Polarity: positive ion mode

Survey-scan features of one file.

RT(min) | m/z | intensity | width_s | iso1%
0.69 | 146.167 | 1.9e2 | 5 | 10
0.71 | 223.992 | 3.1e2 | 4 | -
0.71 | 111.012 | 2.5e2 | 4 | -
0.71 | 114.989 | 1.4e2 | 4 | 14
0.71 | 151.038 | 1.3e2 | 4 | -
0.72 | 110.005 | 7.3e2 | 3 | -
0.72 | 200.975 | 2.2e2 | 4 | -
0.72 | 128.022 | 1.8e2 | 5 | -
0.72 | 182.965 | 1.7e2 | 4 | -
0.72 | 198.943 | 1.6e2 | 4 | 16
0.73 | 112.009 | 2.4e2 | 4 | -
0.73 | 125.989 | 1.2e2 | 4 | -
0.74 | 114.103 | 2.7e2 | 3 | -
0.74 | 131.131 | 2.6e2 | 6 | -
0.76 | 320.869 | 6.4e2 | 2 | -
0.77 | 542.736 | 1.3e3 | 4 | -
0.77 | 794.629 | 2.4e2 | 3 | -
0.77 | 878.589 | 1.9e2 | 2 | -
0.77 | 712.667 | 1.8e2 | 2 | -
0.77 | 628.702 | 1.6e2 | 3 | -
0.78 | 458.773 | 1.0e3 | 3 | -
0.78 | 460.774 | 4.9e2 | 3 | -
0.78 | 374.812 | 1.9e2 | 3 | -
0.78 | 1228.365 | 1.9e2 | 2 | -
0.78 | 291.857 | 1.3e2 | 3 | -
0.79 | 290.848 | 3.0e3 | 3 | -
0.79 | 292.850 | 1.1e3 | 4 | -
0.79 | 632.661 | 9.0e2 | 3 | -
0.79 | 716.623 | 8.3e2 | 3 | -
0.79 | 544.736 | 7.0e2 | 4 | -
0.79 | 718.623 | 6.5e2 | 2 | -
0.79 | 208.888 | 6.1e2 | 4 | -
0.79 | 464.733 | 5.3e2 | 3 | -
0.79 | 634.660 | 5.3e2 | 2 | -
0.79 | 548.697 | 5.2e2 | 3 | -
0.79 | 802.583 | 4.9e2 | 3 | -
0.79 | 884.547 | 4.4e2 | 2 | -
0.79 | 382.769 | 3.4e2 | 3 | -
0.79 | 808.547 | 3.3e2 | 3 | -
0.79 | 550.696 | 3.3e2 | 3 | -
